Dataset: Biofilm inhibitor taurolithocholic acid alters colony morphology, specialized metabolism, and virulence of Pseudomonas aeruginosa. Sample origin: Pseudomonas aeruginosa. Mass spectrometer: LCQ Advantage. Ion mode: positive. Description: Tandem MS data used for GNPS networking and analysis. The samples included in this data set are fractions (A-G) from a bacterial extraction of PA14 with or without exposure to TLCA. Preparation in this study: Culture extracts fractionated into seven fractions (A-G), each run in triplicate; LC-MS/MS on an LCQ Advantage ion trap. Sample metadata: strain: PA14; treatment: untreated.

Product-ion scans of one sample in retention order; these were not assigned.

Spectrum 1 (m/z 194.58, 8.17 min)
[94.56,40], [105.47,30], [132.65,45], [138.74,52], [148.87,23], [150.79,59], [161.61,831], [162.76,259], [165.41,41], [166.66,148], [175.06,29], [175.91,47], [176.71,235], [179.40,999], [184.00,20], [194.85,100]

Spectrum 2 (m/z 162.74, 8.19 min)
[56.37,55], [88.12,52], [88.81,49], [92.97,15], [106.74,483], [116.50,55], [118.59,440], [130.89,175], [131.90,80], [134.81,118], [143.55,34], [144.42,103], [145.55,32], [148.66,186], [149.55,69], [162.72,999]

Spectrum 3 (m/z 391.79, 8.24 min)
[112.56,38], [148.87,961], [166.64,536], [259.62,63], [260.40,342], [277.92,28], [278.62,999], [279.67,27]

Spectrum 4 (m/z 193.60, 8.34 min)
[114.95,33], [116.24,186], [132.18,27], [146.58,117], [150.52,101], [161.59,730], [164.70,117], [174.67,27], [176.76,130], [177.38,21], [178.71,78], [179.54,999], [180.62,102], [193.63,40]

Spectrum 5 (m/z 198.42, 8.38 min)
[96.68,202], [110.84,294], [113.79,105], [126.36,295], [150.37,62], [151.52,383], [152.72,126], [154.73,141], [162.64,999], [163.73,50], [164.86,168], [165.90,83], [166.58,251], [170.31,96], [180.91,734], [183.50,48], [187.83,178], [198.51,927]

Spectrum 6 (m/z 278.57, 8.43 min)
[111.81,192], [148.82,981], [165.76,137], [166.65,564], [169.25,69], [202.95,108], [204.38,999], [211.02,101], [214.81,38], [222.83,62], [232.73,55], [234.43,571], [262.64,205], [263.46,97]

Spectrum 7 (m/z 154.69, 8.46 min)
[93.77,252], [108.09,43], [122.34,419], [126.57,297], [135.78,155], [136.71,999], [140.38,511], [154.97,978]

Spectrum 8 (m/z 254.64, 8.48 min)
[109.27,243], [152.12,57], [166.74,176], [201.46,109], [225.36,211], [236.81,999], [244.38,101]

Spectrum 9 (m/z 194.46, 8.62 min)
[122.77,34], [128.91,55], [150.58,35], [161.52,673], [162.61,60], [166.72,236], [176.01,27], [176.75,66], [179.51,999], [194.81,62]

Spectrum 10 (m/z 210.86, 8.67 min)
[82.46,86], [124.84,110], [148.87,999], [152.67,28], [164.99,390], [178.57,571], [182.93,208], [191.06,28], [192.74,374], [193.77,196], [196.66,159], [210.90,471]

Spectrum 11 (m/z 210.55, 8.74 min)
[96.50,61], [98.58,91], [123.08,128], [128.66,66], [132.71,89], [136.09,102], [148.69,726], [154.66,208], [155.91,177], [163.91,97], [164.58,140], [166.52,65], [173.87,81], [174.78,188], [177.76,443], [181.63,246], [183.65,250], [192.76,999], [195.37,562], [196.51,141], [200.14,31]

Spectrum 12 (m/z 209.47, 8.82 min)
[86.77,136], [120.62,243], [122.76,225], [138.77,383], [146.59,490], [150.32,335], [154.05,136], [162.60,79], [163.64,320], [176.62,392], [177.58,504], [179.53,85], [190.66,881], [193.04,999], [194.04,722], [195.31,220], [196.60,437]
